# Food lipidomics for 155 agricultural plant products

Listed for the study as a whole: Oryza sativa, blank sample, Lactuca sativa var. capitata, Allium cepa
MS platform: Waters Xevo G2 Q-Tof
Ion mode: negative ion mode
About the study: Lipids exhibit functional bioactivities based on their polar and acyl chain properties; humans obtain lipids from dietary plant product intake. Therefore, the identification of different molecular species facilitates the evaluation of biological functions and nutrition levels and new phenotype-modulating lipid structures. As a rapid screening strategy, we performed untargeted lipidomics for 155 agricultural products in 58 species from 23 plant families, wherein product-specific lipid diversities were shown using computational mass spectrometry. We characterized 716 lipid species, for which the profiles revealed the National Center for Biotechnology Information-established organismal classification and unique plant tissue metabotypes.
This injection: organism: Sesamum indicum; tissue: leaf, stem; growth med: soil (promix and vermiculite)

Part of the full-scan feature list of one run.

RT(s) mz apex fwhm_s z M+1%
174 670.329 4.8e2 5 - -
174 736.186 4.7e2 8 - -
174 772.313 3.3e2 5 - -
175 683.375 2.4e2 5 - -
175 863.561 2.0e2 5 - -
175 133.012 2.0e2 4 - -
175 485.354 1.9e2 4 - -
175 134.033 1.4e2 7 - -
175 1122.712 1.4e2 4 - -
176 831.493 5.9e2 8 - -
176 609.322 1.8e2 5 - -
177 1166.692 3.5e2 5 - -
177 1379.860 2.3e2 4 - -
178 1378.876 7.0e2 5 - -
178 130.042 2.0e2 7 - -
178 825.380 3.8e2 3 - -
178 868.508 3.6e2 5 - -
178 1346.851 2.9e2 2 - -
178 646.419 2.2e2 2 - -
178 746.231 1.4e2 3 - -
178 719.291 1.3e2 3 - -
178 195.814 6.8e2 4 - -
178 826.374 4.7e2 2 - -
178 887.489 3.8e2 3 - -
178 636.357 3.4e2 6 - -
179 144.885 3.4e2 2 - -
179 824.488 3.0e2 2 - -
179 1360.861 2.6e2 4 - -
179 711.380 1.8e2 4 - -
179 737.192 1.6e2 4 - -
179 160.841 1.6e2 8 - -
179 907.471 1.4e2 4 - -
179 949.501 4.8e2 2 1 62
179 121.039 4.4e2 2 - -
179 905.448 1.7e2 2 - -
179 842.488 4.4e2 3 1 69
179 882.570 1.3e2 4 - -
180 856.532 3.3e2 2 - -
180 838.524 2.4e2 3 - -
180 874.547 2.3e2 2 - -
